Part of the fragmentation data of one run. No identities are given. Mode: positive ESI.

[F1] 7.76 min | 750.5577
m/e	Int. %
750.5529	100
369.3499	83
601.5142	54
716.5306	22
636.5504	21
716.6086	12
88.1124	10
339.2874	10
710.5731	9
619.5247	9
337.2717	8
710.5306	6
665.4570	5
370.3507	4

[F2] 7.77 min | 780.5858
m/e	Int. %
780.5792	100
750.5567	53
389.3033	23
369.3506	18
601.5160	17
392.2914	9
639.5683	8
636.5512	7
716.5278	7
710.5653	4
721.4726	4
716.6143	3
619.5284	3
710.5204	3
597.4807	2

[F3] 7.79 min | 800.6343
m/e	Int. %
184.0732	100
773.6468	64
185.0760	13
777.6116	7
782.6526	6

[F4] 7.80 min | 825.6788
m/e	Int. %
825.6736	100
800.6677	35
184.0730	32
807.6267	10
748.5549	2

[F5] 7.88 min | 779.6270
m/e	Int. %
638.6055	100
703.5741	59
627.5425	30
184.0714	24
603.5233	18
311.2910	18
283.2612	18
645.5369	17
339.2890	13
779.6381	10
662.5781	9
337.2793	8
363.2881	8
662.5593	7
340.2920	6
365.3008	6
369.3530	6
341.3059	5
391.2728	5
436.3379	4

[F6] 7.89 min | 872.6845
m/e	Int. %
836.6649	100
813.6794	27
777.5920	21
814.6792	19
653.6002	11
823.6387	11
834.6034	9
184.0730	8

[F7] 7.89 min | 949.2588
m/e	Int. %
836.6625	100
814.6802	25
813.6822	23
777.5914	19
814.6361	14
184.0732	13
872.6476	12
823.6423	11
949.2540	9
653.5984	6
834.5919	6
872.7287	4

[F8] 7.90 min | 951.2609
m/e	Int. %
836.6614	100
814.6837	31
813.6794	27
951.2600	24
872.6542	17
777.5906	16
814.6302	16
949.2599	14
823.6383	9
653.5979	8
949.7028	7
184.0730	5
834.5942	5
872.7282	4

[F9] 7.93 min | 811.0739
m/e	Int. %
802.6303	100
792.6650	36
184.0722	34
630.6130	19
264.2675	14
751.5762	11
627.5834	8
793.6666	7
612.6030	5
802.5622	5

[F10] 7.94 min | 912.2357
m/e	Int. %
810.6491	100
811.6516	60
811.5987	60
792.6652	56
912.2283	40
802.6319	40
630.6144	25
751.5739	21
184.0723	16
264.2671	14
627.5856	14
793.6713	10
612.6032	8
752.5782	6
809.6415	6
835.6639	5
631.6188	5
750.5750	4

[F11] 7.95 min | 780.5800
m/e	Int. %
780.5720	100
361.2710	21
420.3212	14
639.5657	8
184.0724	4
721.4721	3
597.4841	3
389.3038	3
484.2752	2
369.3527	2
146.9824	2
392.2921	2
575.5005	2
335.3263	1
203.1769	1
269.2248	1
685.5562	1
745.6147	1

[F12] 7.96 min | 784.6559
m/e	Int. %
780.5765	100
766.6483	100
784.6540	49
604.5975	46
184.0723	44
264.2667	25
361.2715	13
586.5880	13
420.3201	10
622.6063	7
639.5645	6
725.5012	5
721.4694	4

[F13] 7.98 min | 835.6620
m/e	Int. %
835.6586	100
776.5864	18
809.6437	15
652.5940	10
750.5704	5
626.5796	2

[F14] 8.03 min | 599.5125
m/e	Int. %
369.3495	100
599.5088	50
59.0622	27
147.1156	5

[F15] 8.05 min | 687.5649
m/e	Int. %
577.5161	100
684.2002	98
429.0876	31
359.0270	23
612.5526	16
313.2718	16
339.2881	16
355.0712	10
576.5659	9
239.0928	7
225.0419	5
369.3478	4

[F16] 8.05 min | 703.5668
m/e	Int. %
684.1987	100
577.5151	96
687.1965	32
703.5677	27
429.0869	26
359.0276	20
612.5526	18
339.2909	15
313.2746	14
369.3472	14
184.0714	12
355.0679	10
576.5688	7
361.0253	6
239.0941	6
432.0923	6
299.0627	6
431.0857	5
360.0274	5
447.0969	4

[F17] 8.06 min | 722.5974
m/e	Int. %
684.1979	100
577.5110	89
369.3495	77
703.5671	36
687.1936	25
429.0847	24
184.0729	20
612.5519	17
359.0292	16
722.5992	15
687.5683	12
339.2881	11
313.2734	10
669.5538	10
355.0696	7
367.3360	7
687.2242	6
301.2150	6
370.3501	5
161.1330	5
239.0958	5
432.0876	4
362.0186	4
576.5782	4

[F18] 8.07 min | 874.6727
m/e	Int. %
850.6661	100
874.6655	35
813.6765	32
184.0728	26
839.6938	16
839.6393	4

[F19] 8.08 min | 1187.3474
m/e	Int. %
1146.3241	100
1187.3489	38
371.1001	12
355.0687	11
1111.2847	11
429.0881	10
445.1188	9

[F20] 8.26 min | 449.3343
m/e	Int. %
59.0631	100
149.0231	38
436.3450	20
449.3281	11
167.0347	8
391.2984	5

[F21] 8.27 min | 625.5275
m/e	Int. %
369.3504	100
553.4596	45
589.5222	37
576.5341	35
589.4500	20
59.0634	18
589.4694	17
391.2850	15
449.3491	11
436.3430	11
625.5199	10
584.5108	10
203.1801	10
449.3264	8
584.4797	5
135.1152	5
257.2274	5
149.0204	4
368.1775	4
161.1309	4
215.1822	4
149.1321	4
567.4681	4

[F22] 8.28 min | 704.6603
m/e	Int. %
369.3498	100
589.5212	43
553.4550	36
589.4594	34
576.5322	33
184.0740	19
625.4579	15
391.2851	15
625.5226	15
553.4316	12
584.4926	12
449.3365	10
59.0629	8
704.6527	8
259.2414	7
576.5708	6
243.2104	6
279.1525	5
221.1168	5
185.0753	5
370.3563	4
436.3445	4
576.4803	4

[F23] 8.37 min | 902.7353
m/e	Int. %
550.6249	100
755.6245	75
867.7018	30
184.0721	28
573.4850	13
611.4622	11
849.6880	10
575.4993	9
801.6797	9
613.4770	8
587.4630	7
885.7052	7
755.5500	5
815.6878	4
585.4451	4

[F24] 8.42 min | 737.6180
m/e	Int. %
737.6113	100
279.0920	39
219.0544	20
59.0626	15
237.0642	12
370.3548	11
195.0165	10
149.0224	10
369.3503	9
195.0531	9
177.0418	8
219.0891	7
702.5545	6
237.1003	6
177.0047	5
279.1499	4
579.5460	3
191.0675	2
209.0801	2

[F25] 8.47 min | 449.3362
m/e	Int. %
149.0223	100
59.0627	89
413.2657	77
391.2814	49
167.0329	25
279.1582	21
436.3385	19
209.0789	17
191.0707	16
449.3384	14
301.1414	10
261.1518	4

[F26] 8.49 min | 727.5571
m/e	Int. %
630.6164	100
264.2680	67
604.6008	30
648.6246	23
727.5585	14
612.6059	11
282.2777	10
252.2665	6
622.6101	5

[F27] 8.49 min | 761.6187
m/e	Int. %
758.5667	100
184.0727	35
630.6147	26
727.6381	14
727.5604	12
758.2215	10
604.5999	7
648.6276	5
264.2682	4

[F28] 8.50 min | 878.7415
m/e	Int. %
852.6811	100
184.0732	31
782.5652	29
758.5658	26
761.5865	17
843.7056	8
549.4862	7
630.6166	6
615.4974	5
719.5847	4

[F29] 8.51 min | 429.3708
m/e	Int. %
429.3687	100
165.0883	62
149.0943	25
57.0711	4

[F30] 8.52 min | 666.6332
m/e	Int. %
644.5919	100
645.5934	45
645.5466	33
666.6370	28
429.3690	7
631.5646	6
311.2958	5
367.3216	4
339.2901	4

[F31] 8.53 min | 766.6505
m/e	Int. %
739.6307	100
369.3500	29
698.6047	20
766.6506	18
493.3859	6
467.3713	4

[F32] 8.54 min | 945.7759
m/e	Int. %
909.7106	100
945.7777	37
784.5784	30
739.6321	9

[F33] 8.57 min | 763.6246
m/e	Int. %
726.6360	100
703.5593	46
369.3501	30
722.6026	10

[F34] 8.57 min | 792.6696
m/e	Int. %
726.6342	100
763.6036	43
703.5598	34
369.3506	22
792.6688	15
763.2080	14
184.0734	9
493.3830	6
722.6063	6
706.5782	4

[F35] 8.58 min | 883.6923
m/e	Int. %
837.6795	100
778.6046	27
654.6115	15
883.6945	10
815.6945	5
827.6928	4

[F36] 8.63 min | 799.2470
m/e	Int. %
799.2432	100
184.0724	15
59.0627	8
391.2817	3
392.2855	2
782.5634	1
760.5790	1
781.6568	1
119.0277	1
149.0227	1
796.6808	1

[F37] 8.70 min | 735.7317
m/e	Int. %
735.7275	100
184.0731	39
59.0624	30
370.3534	15
185.0740	15
369.3490	12
630.6133	11
88.1127	11
264.2688	8
675.5959	8
648.6201	6
636.6373	6
618.6000	6
628.2654	5
436.3372	4
733.2620	4
648.6425	3
349.2235	3
618.6238	3
594.5475	3
718.5521	2
675.5603	2
175.1470	2
161.1317	2
349.1998	2
147.1147	2

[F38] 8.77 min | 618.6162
m/e	Int. %
618.6112	100
264.2679	51
219.0565	40
149.0227	37
195.0179	35
279.0921	25
195.0503	24
600.6148	24
177.0424	24
237.0649	19
250.2500	13
237.0983	11
219.0924	8
177.0050	8
252.2704	7
282.2886	4
237.0229	4
205.0910	3
183.0343	3
282.2768	3
195.0714	2

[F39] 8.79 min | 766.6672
m/e	Int. %
737.6143	100
766.6654	76
724.6202	44
701.5431	43
88.1131	27
369.3507	8

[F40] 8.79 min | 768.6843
m/e	Int. %
768.6806	100
766.6672	74
737.6140	60
724.6172	30
88.1129	29
701.5434	24
369.3489	5
766.5686	3

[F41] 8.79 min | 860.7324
m/e	Int. %
768.6819	100
825.6943	62
766.6661	49
737.6152	41
860.7284	35
724.6171	17
701.5461	16
597.4869	7
768.5872	6
547.4688	5
549.4837	5

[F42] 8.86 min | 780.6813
m/e	Int. %
632.6298	100
369.3501	60
780.6833	59
264.2675	31
650.6417	25
720.5400	17
102.1279	15
278.2820	12
614.6245	9
720.5818	7
282.2794	6
579.5285	4
597.4843	4

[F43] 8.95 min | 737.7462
m/e	Int. %
737.7455	100
672.6235	73
708.6937	63
88.1131	33
632.6303	19
708.6113	13
59.0625	11
650.6401	7
575.5021	4
264.2668	4
435.3442	4
411.3448	3

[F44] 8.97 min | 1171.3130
m/e	Int. %
1130.2931	100
1171.3175	40
371.1003	14
445.1188	9
355.0695	8
429.0875	7
917.7131	7

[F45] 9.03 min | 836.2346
m/e	Int. %
836.2366	100
782.5659	26
369.3505	13
357.0667	7
704.5710	6
184.0723	5
355.0680	4
669.5585	3
356.0690	3
358.0676	2
301.0593	2
359.0636	2
782.6750	1
299.0603	1
383.3285	1

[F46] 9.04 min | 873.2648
m/e	Int. %
873.2634	100
867.7007	72
827.7059	12
59.0626	9
786.5961	6
862.7452	5
836.2327	3

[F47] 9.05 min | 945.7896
m/e	Int. %
945.7808	100
867.7013	65
873.2618	59
884.7170	52
611.4639	11
575.4993	10
587.4625	9
613.4767	9
573.4833	8
589.4816	5
786.5970	5
849.6960	4
59.0623	4
827.7055	4
585.4465	3

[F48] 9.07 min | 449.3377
m/e	Int. %
59.0624	100
367.3326	31
145.1019	18
131.0876	12
159.1145	9
147.1190	7
280.0914	5
137.1428	5
133.1001	5

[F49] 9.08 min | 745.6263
m/e	Int. %
709.5493	100
369.3498	73
645.5544	28
669.5590	19
709.6199	18
646.6449	15
367.3361	14
709.6854	10
341.2079	8
59.0622	8
370.3546	7
278.2816	4

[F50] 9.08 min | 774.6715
m/e	Int. %
760.5795	100
758.5646	67
184.0726	33
709.5527	9

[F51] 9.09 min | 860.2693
m/e	Int. %
854.7039	100
760.5751	17
758.5613	12
184.0722	12
860.2656	8
843.7063	5
774.6282	4

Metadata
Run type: pooled QC
Title: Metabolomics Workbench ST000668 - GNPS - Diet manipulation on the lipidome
